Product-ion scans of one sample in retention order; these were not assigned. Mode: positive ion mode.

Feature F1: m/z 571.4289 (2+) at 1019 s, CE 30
85.1016 14
87.0443 16
89.0597 100
117.0911 11
133.0858 70
177.1122 29
221.1387 12
562.9158 47
563.4160 25
571.4279 13

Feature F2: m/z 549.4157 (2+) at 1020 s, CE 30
85.1013 15
87.0442 15
89.0598 100
97.4256 18
133.0860 49
177.1125 13
251.6647 9
406.2465 11
540.9031 23
541.4055 14

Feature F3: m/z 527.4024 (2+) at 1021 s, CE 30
73.0289 12
80.0545 9
85.1013 13
87.0443 15
89.0597 100
97.4247 21
133.0857 59
177.1124 17
384.2372 10
518.8872 20

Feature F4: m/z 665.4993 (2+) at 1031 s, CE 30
97.4271 17
99.0807 20
108.0857 18
115.0753 44
117.0910 100
157.1224 22
175.1329 73
233.1747 48
262.1955 19
291.2173 18

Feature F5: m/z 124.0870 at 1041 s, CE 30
59.3308 98
73.0002 100
91.6478 97

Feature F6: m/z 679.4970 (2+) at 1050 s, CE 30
97.4227 33
99.0806 22
115.0753 65
117.0910 100
133.0859 20
157.1228 30
175.1329 82
233.1753 56
291.2168 20
395.2653 16

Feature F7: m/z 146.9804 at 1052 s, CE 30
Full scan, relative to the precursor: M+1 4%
55.2310 3
64.9279 19
96.5516 4
97.4242 5
123.9643 100
126.2750 4
146.9802 14

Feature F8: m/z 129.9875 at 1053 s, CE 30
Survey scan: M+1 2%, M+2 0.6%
55.3177 88
65.0007 75
65.2035 70
70.6223 100
72.0547 93
95.8213 86
112.5905 87

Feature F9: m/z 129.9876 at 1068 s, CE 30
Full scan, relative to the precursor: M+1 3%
52.2034 85
57.6933 100
61.3140 93
64.0383 98
67.3122 82
97.4251 86
102.0172 85
127.4965 88

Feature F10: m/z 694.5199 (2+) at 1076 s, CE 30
97.4219 20
99.0805 18
108.0857 19
115.0752 56
117.0910 100
133.0859 17
157.1225 30
175.1329 70
233.1749 45
291.2168 24

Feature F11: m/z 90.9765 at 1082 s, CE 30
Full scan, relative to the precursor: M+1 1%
53.6142 43
64.7618 34
64.8714 41
65.3585 35
68.7783 100

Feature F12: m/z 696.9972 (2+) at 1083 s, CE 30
110.0363 40
115.0754 46
117.0910 100
133.0860 55
175.1329 44
186.1238 39
193.0498 40
244.1657 33
389.2507 38
447.2925 41

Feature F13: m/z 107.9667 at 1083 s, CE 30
55.2632 92
61.6808 100
81.0803 92

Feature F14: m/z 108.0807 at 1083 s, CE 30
51.4376 91
70.0986 100
97.4270 97

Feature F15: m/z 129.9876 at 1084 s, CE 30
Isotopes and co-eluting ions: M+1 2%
69.1976 100
80.8075 36
92.1149 37
97.4247 55

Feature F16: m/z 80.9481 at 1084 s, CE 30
53.0391 12
54.0344 34
56.9654 100
79.0544 27
80.9480 99

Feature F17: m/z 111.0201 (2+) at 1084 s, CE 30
71.4573 73
90.1712 76
107.6168 83
152.1054 80
175.4794 81
202.5617 100

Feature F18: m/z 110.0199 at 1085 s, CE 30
69.6378 64
69.6413 100
70.4835 65
87.0866 57

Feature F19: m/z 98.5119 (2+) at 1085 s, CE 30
55.9350 6
56.9428 24
57.9354 100
72.9375 34
81.0700 8
87.0041 8
90.9475 10
113.9636 12
115.9641 6
116.9718 19

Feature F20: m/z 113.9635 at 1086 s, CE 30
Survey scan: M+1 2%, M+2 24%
70.1942 100
72.9379 67
75.0695 68
97.4223 93

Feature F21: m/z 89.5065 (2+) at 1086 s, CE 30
72.9375 25
87.0040 75
88.0042 10
96.0092 11
98.5119 22
108.9581 12
113.9635 100
115.9639 18
131.9740 54
154.9900 16

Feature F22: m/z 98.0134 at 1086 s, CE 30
55.9350 10
56.9428 53
56.9653 6
57.9354 100
71.9301 5
72.9375 92
81.0702 16
87.0042 30
90.9477 25
96.0096 5

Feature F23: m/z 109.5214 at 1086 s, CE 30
64.3414 100
93.6611 99

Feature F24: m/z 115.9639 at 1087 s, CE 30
69.3084 100
83.6709 47
96.5538 46
97.4252 69
110.6745 43

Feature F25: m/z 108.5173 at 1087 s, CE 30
51.7974 42
53.9457 49
61.8417 46
62.8594 49
63.4915 51
69.1240 75
69.1271 58
91.8879 50
97.4231 100
100.7602 52

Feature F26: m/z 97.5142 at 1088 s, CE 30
55.9350 61
56.9428 50
56.9654 7
57.9353 17
70.0655 10
71.9408 6
72.9376 100
81.0701 4
87.0041 26
90.9477 40

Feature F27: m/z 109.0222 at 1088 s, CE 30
54.6779 63
64.9575 59
65.4594 70
67.1543 60
69.8094 100
97.4233 77

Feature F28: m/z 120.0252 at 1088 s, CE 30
52.3296 95
54.7406 93
62.8243 86
73.5545 93
82.6073 100
87.2263 81

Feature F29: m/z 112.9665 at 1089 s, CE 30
53.0215 52
69.5784 100
73.1592 57
82.9202 60
93.2588 53
97.4232 56

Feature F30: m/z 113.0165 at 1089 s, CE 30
50.0448 70
66.5198 68
70.0528 100
75.4594 64
87.1674 67
90.7016 67
99.5756 75
102.1486 69

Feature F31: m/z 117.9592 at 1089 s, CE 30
62.2446 37
69.5766 100
97.4237 57
114.5326 39

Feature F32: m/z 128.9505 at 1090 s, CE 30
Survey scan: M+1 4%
51.1775 47
62.3808 51
69.3968 100
74.9203 45
97.4258 50
104.5667 50

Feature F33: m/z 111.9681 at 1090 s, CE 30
61.8532 63
63.0453 87
66.6295 76
71.0030 100
90.5457 74
100.5763 66

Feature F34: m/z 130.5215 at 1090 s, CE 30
64.9147 69
85.0067 66
88.0042 97
97.0091 100
103.9474 59
111.9033 62
123.8983 64
125.1278 59

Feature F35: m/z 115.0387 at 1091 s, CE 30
69.9978 100
85.7340 47
92.0773 47

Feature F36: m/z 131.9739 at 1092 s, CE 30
72.9377 34
86.8703 17
88.0044 81
89.0018 23
95.0335 17
97.0094 100

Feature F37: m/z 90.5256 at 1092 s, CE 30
57.9354 26
59.9309 5
72.0813 6
72.9376 13
74.9379 4
78.9994 4
84.9459 4
87.0042 11
88.0043 100
89.0021 11

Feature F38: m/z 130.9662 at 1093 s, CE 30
59.5963 35
73.1718 29
76.1729 32
76.7718 29
88.0043 100
97.0094 59
99.5121 82
108.5175 34
111.0200 35

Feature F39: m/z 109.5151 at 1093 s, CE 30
50.2626 65
69.8282 100
97.4245 92
107.0598 68

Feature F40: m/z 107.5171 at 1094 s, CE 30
55.5237 82
55.6191 100
65.9212 79
70.6155 97
72.8257 82
79.2127 91
94.3096 78

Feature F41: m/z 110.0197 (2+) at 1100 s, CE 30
57.7292 53
58.3381 55
69.6387 70
72.3444 53
97.4237 100
127.2589 50
140.1795 47

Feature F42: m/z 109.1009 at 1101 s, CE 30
55.9784 86
57.0008 100
62.0853 93
66.9232 99
69.0612 90
72.8967 90
77.8966 87
81.0753 88
89.9222 84
100.0768 91

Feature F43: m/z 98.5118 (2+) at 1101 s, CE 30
57.9355 83
70.0656 26
72.9376 73
79.0544 30
81.0701 100
87.0042 69
88.0045 28
90.9478 34
113.9636 57
131.9739 38

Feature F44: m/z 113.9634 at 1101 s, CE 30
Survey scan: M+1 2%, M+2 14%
56.1996 42
58.6177 41
65.0011 38
66.5623 46
69.1239 100
97.4266 40
106.9752 43

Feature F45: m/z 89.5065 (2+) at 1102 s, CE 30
72.9376 27
77.9990 6
87.0042 80
96.0093 15
98.5120 20
108.9583 12
113.9637 100
115.9640 8
131.9742 57
154.9902 14

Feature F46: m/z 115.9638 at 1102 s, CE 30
50.2165 90
100.8084 74
103.5771 100

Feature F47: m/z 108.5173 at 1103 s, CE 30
53.4996 93
59.7034 100
70.6161 96
105.8957 79

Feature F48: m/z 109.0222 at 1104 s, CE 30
52.8020 100
56.9682 88
60.0257 86
75.5088 90
97.4238 95
103.7798 84

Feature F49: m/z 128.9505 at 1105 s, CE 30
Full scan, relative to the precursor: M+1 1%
51.8324 48
68.6874 68
68.6906 91
82.7979 47
97.4229 100
97.5609 47
110.5233 51

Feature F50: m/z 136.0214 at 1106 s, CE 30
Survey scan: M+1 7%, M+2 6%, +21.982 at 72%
86.0942 37
97.4226 47
106.9754 37
136.0214 100

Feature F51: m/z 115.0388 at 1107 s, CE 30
56.1976 84
68.6611 73
71.1667 74
97.4243 100

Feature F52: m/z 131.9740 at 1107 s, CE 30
55.1387 94
66.6513 77
67.4180 84
69.2855 85
70.6149 95
71.1490 87
71.5657 100
102.2973 97
108.7184 95
114.2143 79

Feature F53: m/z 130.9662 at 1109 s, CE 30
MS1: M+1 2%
50.8642 55
62.4682 62
65.1855 62
70.1187 100
79.5167 66
94.5058 67
94.5951 67
97.4260 68
101.2765 61

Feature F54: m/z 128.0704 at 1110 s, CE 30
50.7714 96
71.2996 97
72.1409 87
73.2325 88
84.9229 87
111.6462 100

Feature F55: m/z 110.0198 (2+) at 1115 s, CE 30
59.2750 77
61.3522 94
73.8331 85
96.6812 82
134.4807 81
149.6552 100

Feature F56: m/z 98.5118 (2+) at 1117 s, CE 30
57.9354 42
70.0656 27
72.9376 29
79.0546 40
81.0701 100
87.0041 50
88.0044 17
90.9477 24
113.9637 43
131.9737 35

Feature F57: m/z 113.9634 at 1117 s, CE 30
51.9605 46
52.1195 46
69.1202 65
69.1235 100
97.4246 75
98.5929 45

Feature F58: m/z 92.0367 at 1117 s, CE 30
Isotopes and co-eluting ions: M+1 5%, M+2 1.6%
52.0189 32
59.9309 20
89.0019 100

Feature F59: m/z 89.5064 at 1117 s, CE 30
55.9350 6
61.0290 3
71.9297 3
72.0449 2
72.0812 4
72.9376 30
74.9981 3
77.9990 8
87.0041 100
88.0042 5

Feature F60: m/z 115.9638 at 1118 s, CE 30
62.4575 89
65.7119 94
90.8406 100

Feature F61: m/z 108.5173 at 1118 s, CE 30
54.6132 92
64.8490 100
88.6371 95
98.0010 91

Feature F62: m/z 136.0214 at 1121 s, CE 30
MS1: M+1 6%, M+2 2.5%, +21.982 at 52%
60.8855 23
77.0931 26
82.9017 28
136.0216 100

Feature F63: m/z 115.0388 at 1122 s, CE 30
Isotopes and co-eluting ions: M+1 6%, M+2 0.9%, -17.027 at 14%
51.0533 70
60.4150 68
81.3946 64
82.0165 75
88.6463 100

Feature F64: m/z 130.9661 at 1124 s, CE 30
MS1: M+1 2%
54.1513 82
55.7521 75
57.4972 80
68.6871 78
87.1483 100

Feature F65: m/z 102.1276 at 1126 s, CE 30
60.0802 34
69.1841 100
69.1875 39
97.4253 51

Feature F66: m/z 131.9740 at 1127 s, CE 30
81.9676 98
83.8726 100
84.1083 94
86.0589 92

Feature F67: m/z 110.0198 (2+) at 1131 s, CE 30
54.7902 79
97.4250 100
188.0785 95

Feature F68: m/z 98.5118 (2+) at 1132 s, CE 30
55.0549 21
57.9353 27
70.0655 33
72.9374 27
79.0545 20
81.0701 100
87.0041 34
88.0044 15
113.9638 33
131.9742 18

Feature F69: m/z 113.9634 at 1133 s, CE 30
50.6060 32
69.1223 100
94.8277 36
97.4252 61

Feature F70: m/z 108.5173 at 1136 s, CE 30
53.6495 100
62.9279 94
68.9150 87

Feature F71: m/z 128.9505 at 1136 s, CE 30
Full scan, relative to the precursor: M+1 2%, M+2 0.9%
52.5131 69
69.3935 100
69.3968 68
97.4251 80
114.1150 58

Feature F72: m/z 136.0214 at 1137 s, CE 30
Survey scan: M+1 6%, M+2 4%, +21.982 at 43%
50.5896 27
77.7678 28
97.4229 32
129.6132 25
136.0216 100

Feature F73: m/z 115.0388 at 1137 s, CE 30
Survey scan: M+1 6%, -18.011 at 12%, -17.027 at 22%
58.3957 81
82.0367 100
88.8299 93
90.4938 91
101.9507 85
107.4317 96

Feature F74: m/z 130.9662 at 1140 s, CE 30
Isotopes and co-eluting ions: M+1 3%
52.1409 65
57.2618 83
62.3218 68
63.6269 59
70.9344 63
82.4091 58
97.4237 100

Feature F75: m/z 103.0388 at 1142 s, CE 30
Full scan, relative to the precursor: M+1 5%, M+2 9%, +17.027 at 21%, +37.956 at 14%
89.8871 100
99.5997 84

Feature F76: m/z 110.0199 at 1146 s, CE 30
51.8621 100
64.3388 84
85.6362 96

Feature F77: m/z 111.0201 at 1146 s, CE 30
55.9660 57
62.6966 63
63.2842 60
71.9455 78
90.9663 78
97.4234 100

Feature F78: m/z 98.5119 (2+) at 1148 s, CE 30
55.0548 14
57.9354 13
70.0656 23
72.9375 18
79.0544 28
81.0701 100
87.0042 30
88.0043 15
97.0095 13
113.9639 24

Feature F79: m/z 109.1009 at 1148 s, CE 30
55.4286 82
61.0357 92
88.4522 99
95.8267 100
97.4231 93

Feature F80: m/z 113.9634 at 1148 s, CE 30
50.0778 80
65.0570 85
70.8906 100
102.0115 81

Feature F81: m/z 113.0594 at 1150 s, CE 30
50.6596 70
59.9440 76
97.4229 100
103.6277 81
110.4769 82

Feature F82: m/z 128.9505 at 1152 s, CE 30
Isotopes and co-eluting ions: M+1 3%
52.6973 54
59.6558 61
69.3933 100
69.3967 78
75.5511 56
80.1205 64
110.0927 66
110.3531 65
122.5374 70
125.1783 57

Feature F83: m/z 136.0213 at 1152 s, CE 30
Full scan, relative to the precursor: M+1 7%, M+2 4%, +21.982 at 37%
51.6378 38
73.6766 38
87.6660 38
88.5590 39
95.1786 37
97.4251 60
98.0151 37
102.1076 48
103.3282 42
136.0220 100

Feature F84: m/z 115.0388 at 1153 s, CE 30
78.8744 82
81.7397 89
84.4450 100
86.2904 95

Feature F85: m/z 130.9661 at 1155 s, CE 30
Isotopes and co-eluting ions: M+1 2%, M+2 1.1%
69.8257 100
70.7335 51
71.2877 55
75.7643 53
78.5743 48
79.0319 52
97.4230 75
110.8740 52
122.3085 50

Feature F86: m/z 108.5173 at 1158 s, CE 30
56.0136 95
59.9200 99
67.0938 100
68.0868 89
83.8732 85
84.9019 96
93.0561 99
94.0385 93
102.9498 93

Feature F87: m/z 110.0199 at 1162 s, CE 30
52.1415 82
57.9237 83
73.2886 79
78.0676 84
81.4259 100
83.7697 70
97.4242 77
105.0263 79

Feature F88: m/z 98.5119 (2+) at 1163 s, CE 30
55.0549 15
57.9354 20
70.0656 18
72.9376 22
79.0544 27
81.0701 100
87.0040 33
90.9476 14
113.9637 20
131.9741 13

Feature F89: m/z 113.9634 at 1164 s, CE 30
56.3955 50
69.1207 100
88.0331 43
89.5551 50
97.4250 69

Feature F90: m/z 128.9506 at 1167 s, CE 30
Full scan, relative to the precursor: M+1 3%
50.2314 29
56.4431 33
63.2262 28
64.2994 33
67.7300 30
68.6874 100
87.3618 30
92.5492 33
97.4240 80
103.7808 28

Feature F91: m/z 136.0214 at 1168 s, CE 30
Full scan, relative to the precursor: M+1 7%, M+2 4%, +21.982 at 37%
59.7681 35
61.7601 34
63.6828 39
66.1717 35
75.0424 41
136.0218 100

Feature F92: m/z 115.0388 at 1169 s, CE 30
56.4732 100
85.5154 78

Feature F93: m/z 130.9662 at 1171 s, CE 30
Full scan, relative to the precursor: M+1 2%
57.9046 66
69.8238 100
69.8271 82
77.9569 60
83.7226 60
96.0941 61
97.4221 81

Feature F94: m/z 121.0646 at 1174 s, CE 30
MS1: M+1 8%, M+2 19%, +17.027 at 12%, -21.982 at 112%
50.5816 100
52.1117 82
55.4831 90
61.2797 95
61.4518 87
65.7149 93
73.5606 86
79.1976 88
97.4231 99
103.5712 94

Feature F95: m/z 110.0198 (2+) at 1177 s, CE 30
52.5058 81
53.1413 84
61.2630 91
72.9244 84
86.7964 85
140.3520 100
219.7039 78

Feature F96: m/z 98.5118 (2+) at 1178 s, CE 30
57.9353 21
68.4320 22
70.0656 20
71.0497 13
72.9376 20
79.0546 26
81.0702 100
87.0042 34
113.9637 22
131.9743 15

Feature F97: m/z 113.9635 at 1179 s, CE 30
52.5461 89
67.3535 72
70.3362 100
70.4685 74
73.6239 80
82.5290 89
90.5314 91
97.6140 74
109.2199 96

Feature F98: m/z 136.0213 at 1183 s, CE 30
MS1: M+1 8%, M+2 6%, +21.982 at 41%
61.4752 39
64.9154 38
65.6659 42
89.7325 40
92.7309 45
101.3360 46
127.0583 44
136.0218 100

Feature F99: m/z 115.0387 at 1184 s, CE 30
58.5438 91
73.0745 100
106.6664 99

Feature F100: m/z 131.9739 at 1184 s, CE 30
53.9411 54
65.3837 57
70.6147 79
72.3459 56
72.9375 100
86.2733 61
101.8631 66
121.4790 61

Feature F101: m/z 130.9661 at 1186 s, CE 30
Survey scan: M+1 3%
76.4737 100
98.7473 87

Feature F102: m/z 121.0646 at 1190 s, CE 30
56.9263 83
56.9741 87
59.9435 83
70.0791 80
71.9960 100
79.9027 91
82.9420 84
113.0848 81
115.9550 81
118.9398 85

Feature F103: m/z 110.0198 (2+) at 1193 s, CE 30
65.7670 84
78.5831 100
82.8925 90
107.0723 80
111.9434 82
144.6362 97

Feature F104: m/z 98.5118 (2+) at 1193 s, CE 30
55.0548 13
57.9353 23
70.0656 17
72.9376 35
79.0545 21
81.0701 100
87.0043 27
90.9476 13
113.9635 25
131.9742 14

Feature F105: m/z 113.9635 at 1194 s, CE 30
62.3727 84
69.8465 77
73.4231 80
80.8946 81
84.3656 84
86.6037 82
100.9247 100

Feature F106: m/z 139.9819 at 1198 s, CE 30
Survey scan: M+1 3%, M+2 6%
53.8339 14
82.2563 12
84.3751 13
85.1125 11
86.7267 13
97.4252 17
110.4430 13
116.9662 100
139.9819 56

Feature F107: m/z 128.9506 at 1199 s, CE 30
63.4468 43
63.6939 43
68.6862 100
71.3461 48
71.6212 48
82.6034 46
85.3638 45
86.0833 44
94.3026 43
97.4235 84

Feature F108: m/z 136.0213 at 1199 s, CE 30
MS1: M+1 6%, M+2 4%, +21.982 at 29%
64.0847 35
69.3824 28
77.8657 32
89.5788 27
91.2557 28
136.0213 100

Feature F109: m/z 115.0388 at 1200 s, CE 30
60.7035 84
65.5975 79
66.8499 76
70.3365 100

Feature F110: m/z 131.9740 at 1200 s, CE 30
50.9807 67
54.3496 77
67.5464 73
70.6344 66
72.9378 100
128.4885 72

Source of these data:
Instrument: Thermo Scientific Q Exactive Plus
Repository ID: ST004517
